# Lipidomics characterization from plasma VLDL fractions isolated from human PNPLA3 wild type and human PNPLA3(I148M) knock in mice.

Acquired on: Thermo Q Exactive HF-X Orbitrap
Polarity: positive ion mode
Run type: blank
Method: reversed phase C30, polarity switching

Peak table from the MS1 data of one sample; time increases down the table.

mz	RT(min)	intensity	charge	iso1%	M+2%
302.2337	17.59	1.8e5	-	-	-
965.9131	17.59	1.7e5	-	-	-
748.5231	17.60	3.2e5	-	-	-
205.0747	17.60	2.7e5	-	-	-
452.3580	17.60	2.4e5	-	-	-
241.2021	17.60	2.1e5	-	-	-
732.7249	17.62	2.9e5	-	-	-
674.7006	17.62	2.4e5	-	-	-
679.6344	17.62	2.4e5	-	-	-
365.1923	17.62	2.1e5	-	-	-
415.2111	17.63	2.9e5	-	-	-
290.2336	17.63	2.2e5	-	-	-
226.1296	17.63	2.0e5	-	-	-
392.2875	17.63	1.6e5	-	-	-
746.6615	17.65	4.7e5	-	-	-
475.4624	17.65	2.5e5	-	-	-
703.5400	17.65	2.1e5	-	-	-
956.8759	17.66	3.0e5	-	-	-
338.1077	17.66	2.6e5	-	-	-
652.6422	17.66	2.6e5	-	-	-
232.1544	17.66	2.6e5	-	-	-
257.1605	17.66	2.5e5	-	-	-
546.2852	17.66	2.4e5	-	-	-
237.1335	17.66	2.2e5	-	-	-
203.1389	17.66	1.9e5	-	-	-
1027.9130	17.68	4.0e5	1	88	-
311.1825	17.68	2.2e5	-	-	-
420.3315	17.68	1.9e5	-	-	-
919.8801	17.69	5.0e5	1	65	-
523.5099	17.69	3.6e5	-	-	-
579.5735	17.69	3.1e5	-	-	-
207.0852	17.69	2.9e5	-	-	-
280.0965	17.69	2.5e5	-	-	-
329.1933	17.69	2.5e5	-	-	-
306.0309	17.69	2.2e5	-	-	-
1000.9029	17.69	2.1e5	-	-	-
634.5779	17.69	2.0e5	-	-	-
241.1293	17.69	2.0e5	-	-	-
716.5523	17.69	1.9e5	-	-	-
285.2981	17.69	1.9e5	-	-	-
